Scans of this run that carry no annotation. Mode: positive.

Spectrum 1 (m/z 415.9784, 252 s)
# strong (> 30 %)
415.978
# medium (5–30 %)
168.045 233.084 260.070 261.078 288.065
# weak (≤ 5 %)
205.088 289.075 387.983 397.964

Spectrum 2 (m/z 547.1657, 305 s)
# strong (> 30 %)
491.176 519.170 547.165
# medium (5–30 %)
396.127 397.134 398.141 490.169 518.155
# weak (≤ 5 %)
269.036 425.131

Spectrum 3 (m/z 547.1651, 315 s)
# strong (> 30 %)
491.175 519.170 547.164
# medium (5–30 %)
397.134 398.141 490.165
# weak (≤ 5 %)
396.124 425.130 489.161 518.158

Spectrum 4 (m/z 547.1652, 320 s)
# strong (> 30 %)
491.174 519.170 547.164
# medium (5–30 %)
397.133 398.140
# weak (≤ 5 %)
121.027 222.151 408.849 490.167 518.157

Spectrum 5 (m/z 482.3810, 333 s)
# strong (> 30 %)
395.313 482.382
# medium (5–30 %)
379.318
# weak (≤ 5 %)
75.034 313.796

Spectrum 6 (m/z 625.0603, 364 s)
# strong (> 30 %)
625.059
# medium (5–30 %)
515.143 569.068 596.056 597.068
# weak (≤ 5 %)
149.913 173.057 312.074 313.797 373.426

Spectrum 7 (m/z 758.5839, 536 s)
# strong (> 30 %)
184.074 671.524
# medium (5–30 %)
86.097 684.554 758.587
# weak (≤ 5 %)
125.000 343.272 570.317

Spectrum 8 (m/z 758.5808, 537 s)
# strong (> 30 %)
184.074
# medium (5–30 %)
86.097 125.000 671.524 684.552 758.586
# weak (≤ 5 %)
85.882 113.060

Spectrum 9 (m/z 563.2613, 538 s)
# strong (> 30 %)
503.245 535.271 563.266
# medium (5–30 %)
111.044 421.239 476.220
# weak (≤ 5 %)
285.014 420.233 461.198 488.221

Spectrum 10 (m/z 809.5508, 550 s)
# strong (> 30 %)
809.550
# medium (5–30 %)
146.982 184.074 335.939 631.446 644.389 680.507
# weak (≤ 5 %)
85.067 121.925 169.210

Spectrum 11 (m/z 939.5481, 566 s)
# strong (> 30 %)
556.196 629.226 661.251
# medium (5–30 %)
93.110 149.899 468.892 497.183 569.201 583.563 749.140

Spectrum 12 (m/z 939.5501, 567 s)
# strong (> 30 %)
556.196 629.225 661.254
# medium (5–30 %)
131.845 332.964 497.184 538.897 569.205 642.857

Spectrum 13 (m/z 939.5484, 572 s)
# strong (> 30 %)
556.196 629.225
# medium (5–30 %)
497.182 569.204 661.251
# weak (≤ 5 %)
196.027 375.932 524.172 587.218 597.215

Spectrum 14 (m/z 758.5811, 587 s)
# strong (> 30 %)
550.519
# medium (5–30 %)
95.086 184.073 244.227 306.316 324.326 532.509 568.529 671.521 758.589

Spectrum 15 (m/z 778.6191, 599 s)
# strong (> 30 %)
252.145 514.371 778.621
# medium (5–30 %)
118.087 250.912 452.369 479.013 496.365 498.379 516.391

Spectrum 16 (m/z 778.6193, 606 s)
# strong (> 30 %)
252.144 514.372 778.618
# medium (5–30 %)
118.086 200.796 216.124 236.150 496.363 498.375 516.387

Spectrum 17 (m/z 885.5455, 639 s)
# strong (> 30 %)
547.234 607.257
# medium (5–30 %)
474.202 475.213 515.172 519.238 579.256 606.246 757.562 885.553

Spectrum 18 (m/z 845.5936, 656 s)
# strong (> 30 %)
845.592
# medium (5–30 %)
523.274 549.286 566.288 567.295 801.567 827.581
# weak (≤ 5 %)
90.062 551.299 577.311

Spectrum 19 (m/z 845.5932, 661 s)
# strong (> 30 %)
845.593
# medium (5–30 %)
801.567 827.580
# weak (≤ 5 %)
463.248 549.326 551.300 577.317 773.563 799.589 817.590

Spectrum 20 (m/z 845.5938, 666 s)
# strong (> 30 %)
845.594
# medium (5–30 %)
801.563 827.582
# weak (≤ 5 %)
232.199 463.247 546.612 551.304 577.317 581.373 799.582

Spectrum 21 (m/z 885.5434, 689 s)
# strong (> 30 %)
547.234 607.256
# medium (5–30 %)
267.190 299.049 339.769 475.211 579.258 591.123 606.250 885.547

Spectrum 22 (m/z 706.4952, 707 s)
# strong (> 30 %)
383.141 439.204 495.267 551.331 607.392 663.455
# medium (5–30 %)
327.078
# weak (≤ 5 %)
96.016 204.213 546.075

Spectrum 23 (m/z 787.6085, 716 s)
# strong (> 30 %)
124.087 787.603
# medium (5–30 %)
125.090 700.557 713.587 715.880
# weak (≤ 5 %)
516.707

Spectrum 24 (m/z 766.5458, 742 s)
# strong (> 30 %)
766.537
# medium (5–30 %)
236.149 237.152 484.390 501.393 502.398
# weak (≤ 5 %)
91.927 409.470 701.884 756.564

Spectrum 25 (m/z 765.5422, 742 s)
# strong (> 30 %)
236.149 765.540
# medium (5–30 %)
144.102 237.152 482.387 483.389 500.393 501.397
# weak (≤ 5 %)
236.172 257.078

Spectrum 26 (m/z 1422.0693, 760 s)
# strong (> 30 %)
537.225 631.253 909.553
# medium (5–30 %)
511.243 555.235 581.218 587.265 589.507 613.249 1122.499

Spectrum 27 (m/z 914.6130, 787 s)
# strong (> 30 %)
531.239 591.260
# medium (5–30 %)
485.234 503.247 515.244 541.220 559.237 869.554
# weak (≤ 5 %)
266.860 487.248

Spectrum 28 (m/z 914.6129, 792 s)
# strong (> 30 %)
531.239 591.260
# medium (5–30 %)
485.234 503.246 515.243 559.234 869.565
# weak (≤ 5 %)
459.217 541.223 590.254

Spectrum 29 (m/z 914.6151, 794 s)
# strong (> 30 %)
531.239 591.260
# medium (5–30 %)
485.233 503.246 515.245 559.233 869.563
# weak (≤ 5 %)
459.217 541.225 590.251

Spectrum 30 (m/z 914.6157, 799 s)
# strong (> 30 %)
531.240 591.260
# medium (5–30 %)
485.237 503.245 515.244 559.233 869.554
# weak (≤ 5 %)
459.217 484.224 590.252

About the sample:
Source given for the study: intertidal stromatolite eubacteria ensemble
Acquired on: Q Exactive
Preparation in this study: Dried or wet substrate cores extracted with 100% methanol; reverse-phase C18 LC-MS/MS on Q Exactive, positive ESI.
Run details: extract: methanol (100%); material: stromatolite substrate core; setting: Lower of pool; method: C18 reverse phase, positive ESI, Q Exactive; time: day 1; core depth: middle
Study: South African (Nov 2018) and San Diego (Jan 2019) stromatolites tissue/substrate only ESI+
